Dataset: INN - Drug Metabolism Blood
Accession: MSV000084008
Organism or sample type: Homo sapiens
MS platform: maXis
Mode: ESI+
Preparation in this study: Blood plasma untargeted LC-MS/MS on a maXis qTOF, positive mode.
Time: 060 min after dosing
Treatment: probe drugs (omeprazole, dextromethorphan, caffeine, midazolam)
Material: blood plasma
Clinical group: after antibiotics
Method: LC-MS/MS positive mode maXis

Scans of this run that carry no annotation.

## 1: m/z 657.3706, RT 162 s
657.3733 999 / 546.3991 126 / 558.8574 103 / 537.8091 92 / 294.9560 84 / 416.0530 84 / 500.8857 82 / 500.9590 82
316.9790 79 / 627.3117 79

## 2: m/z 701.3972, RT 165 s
644.0150 999 / 701.3902 726 / 645.0262 90 / 646.0182 66 / 643.9235 63 / 615.4961 59 / 652.8845 55 / 236.9969 51
584.3992 50 / 585.9227 48

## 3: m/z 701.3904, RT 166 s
644.0176 999 / 701.3842 215 / 645.0409 199 / 482.2238 128 / 548.5018 101 / 200.9189 93 / 582.7533 88 / 369.0487 85
640.1152 85 / 411.8344 82

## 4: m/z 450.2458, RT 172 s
276.1566 999 / 439.2542 711 / 133.0879 522 / 384.9129 477 / 305.0111 423 / 409.0023 423 / 166.0867 351 / 325.1058 315
447.7742 315 / 177.0887 306

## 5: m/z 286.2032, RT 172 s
286.2059 999 / 85.0300 141 / 246.1232 117 / 227.2722 114 / 80.9489 111 / 219.0970 79 / 227.1295 64 / 246.9887 56
245.9951 47

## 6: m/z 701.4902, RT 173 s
644.0068 999 / 701.4951 504 / 646.0352 125 / 83.0161 116 / 151.0834 108 / 593.6313 93 / 618.9942 93 / 559.9243 91
206.1000 85 / 580.9575 85

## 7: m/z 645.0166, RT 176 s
645.0096 999 / 587.2386 663 / 361.1208 504 / 430.8187 420 / 522.7557 383 / 482.0469 336 / 260.0880 289 / 478.6572 280
441.9952 262 / 359.0440 252

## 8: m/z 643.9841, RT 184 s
599.9183 999 / 164.9224 753 / 258.9878 738 / 188.9838 660 / 268.1837 645 / 641.5363 584 / 255.1951 553 / 355.9965 476
222.9359 461 / 379.3030 461

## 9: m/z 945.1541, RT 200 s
274.0951 999 / 186.0761 769 / 204.0865 709 / 189.0883 506 / 126.0553 402 / 292.1018 370 / 215.0539 315 / 197.0455 307
900.1445 287 / 288.1187 271

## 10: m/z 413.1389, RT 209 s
142.9397 999 / 411.3043 219 / 413.1357 185 / 144.9407 111 / 270.9112 106 / 353.1657 95 / 219.0905 92 / 342.2101 92
375.1366 90 / 136.9635 79

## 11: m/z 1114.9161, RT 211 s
148.0594 999 / 874.4904 963 / 1062.1432 874 / 674.3769 742 / 1096.9227 624 / 1071.3007 588 / 197.0441 536 / 761.4015 536
852.1737 492 / 462.2219 478

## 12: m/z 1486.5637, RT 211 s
1486.5670 999 / 1459.2551 376 / 1483.1359 338 / 1483.2147 338 / 1411.3994 328 / 1461.5114 323 / 1445.3889 314 / 1394.4136 309
1451.4301 309 / 1478.0337 309

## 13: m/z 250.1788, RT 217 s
250.1777 999 / 249.1501 188

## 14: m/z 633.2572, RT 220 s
633.2562 999 / 299.1419 263 / 427.1478 171 / 255.1206 139 / 239.1270 136 / 423.1907 121 / 416.8845 112 / 294.9837 109
363.9928 109 / 241.0978 103

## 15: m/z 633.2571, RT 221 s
633.2535 999 / 299.1409 379 / 223.2088 114 / 315.1457 80 / 190.0853 77 / 271.1393 74 / 427.1477 63 / 429.1664 63
239.1170 58 / 265.1374 57

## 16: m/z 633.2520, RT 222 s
633.2516 999 / 299.1389 694 / 301.1152 193 / 350.9085 154 / 327.1292 151 / 429.1656 143 / 268.8691 140 / 348.9205 140
540.8520 140 / 300.1452 137

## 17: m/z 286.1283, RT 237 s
201.0552 999 / 135.0465 369 / 115.0515 219 / 231.2246 173 / 202.0621 158 / 243.9105 136 / 184.8860 124 / 82.9451 121
113.9887 117 / 173.0593 117

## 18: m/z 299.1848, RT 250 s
299.1852 999 / 135.1179 180 / 255.1087 112 / 133.9258 109 / 115.0804 95 / 128.1138 95 / 274.8264 89 / 181.1582 86
198.9128 71 / 253.1822 68

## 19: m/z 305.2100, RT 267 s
305.2096 999 / 274.1359 104 / 74.9989 88 / 251.9155 83 / 280.9007 68 / 202.8972 60 / 91.0528 49 / 243.9060 49
264.8837 49

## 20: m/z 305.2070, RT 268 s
305.2108 999 / 131.9286 96 / 238.9202 94 / 116.9764 91 / 293.9205 88 / 301.8915 85 / 303.3151 80 / 300.1544 77
243.1374 63 / 210.9242 55

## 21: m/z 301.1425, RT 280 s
301.1452 999 / 135.1136 202 / 241.8562 139 / 97.0661 129 / 280.0909 104 / 252.9036 101 / 125.0940 98 / 153.1294 95
161.1033 95 / 75.0439 88

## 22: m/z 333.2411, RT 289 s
333.2412 999 / 309.8992 188 / 331.2365 181 / 193.0629 108 / 288.9516 101 / 226.8995 98 / 167.0741 90 / 291.8772 90
282.0627 83 / 290.1342 65

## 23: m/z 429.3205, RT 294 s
429.3182 999 / 311.3022 218 / 297.9392 122 / 359.2723 114 / 215.0241 104 / 332.1385 104 / 207.1037 99 / 312.2944 88
404.7386 88 / 334.1429 86

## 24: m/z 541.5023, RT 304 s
541.5038 999 / 257.8257 100 / 497.2762 97 / 229.1328 89 / 539.3730 86 / 256.2615 84 / 131.0901 81 / 346.7949 81
524.4927 76 / 459.3908 67

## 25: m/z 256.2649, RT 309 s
256.2672 999 / 84.0885 152 / 112.1117 149 / 205.9940 131 / 97.1022 115 / 237.2230 105 / 111.0833 102 / 83.0855 99
99.0803 97 / 223.8796 92

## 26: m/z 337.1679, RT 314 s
337.1690 999 / 185.0131 314 / 225.0443 314 / 189.0036 300 / 335.1562 265 / 170.9977 169 / 240.0622 140 / 243.0564 125
193.0482 113 / 239.0616 110

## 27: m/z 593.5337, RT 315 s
593.5270 999 / 575.5267 261 / 576.5222 196 / 309.9946 189 / 590.3855 183 / 591.4508 176 / 323.2403 173 / 591.4073 163
455.1439 157 / 435.3311 153

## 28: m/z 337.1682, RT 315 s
337.1688 999 / 199.0020 205 / 225.0408 192 / 239.0563 171 / 335.1548 125 / 241.0646 114 / 189.0042 110 / 199.0274 107
213.0434 107 / 167.0383 100

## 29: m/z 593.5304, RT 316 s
593.5355 999 / 576.5406 239 / 590.4332 157 / 137.1399 140 / 577.5233 140 / 575.5228 129 / 391.2014 127 / 573.4500 127
121.1036 121 / 175.1004 121

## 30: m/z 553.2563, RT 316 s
553.2526 999 / 550.6274 553 / 551.6314 354 / 550.4396 182 / 413.8064 126 / 291.0425 119 / 533.3611 119 / 509.0879 116
488.2625 112 / 317.2292 109
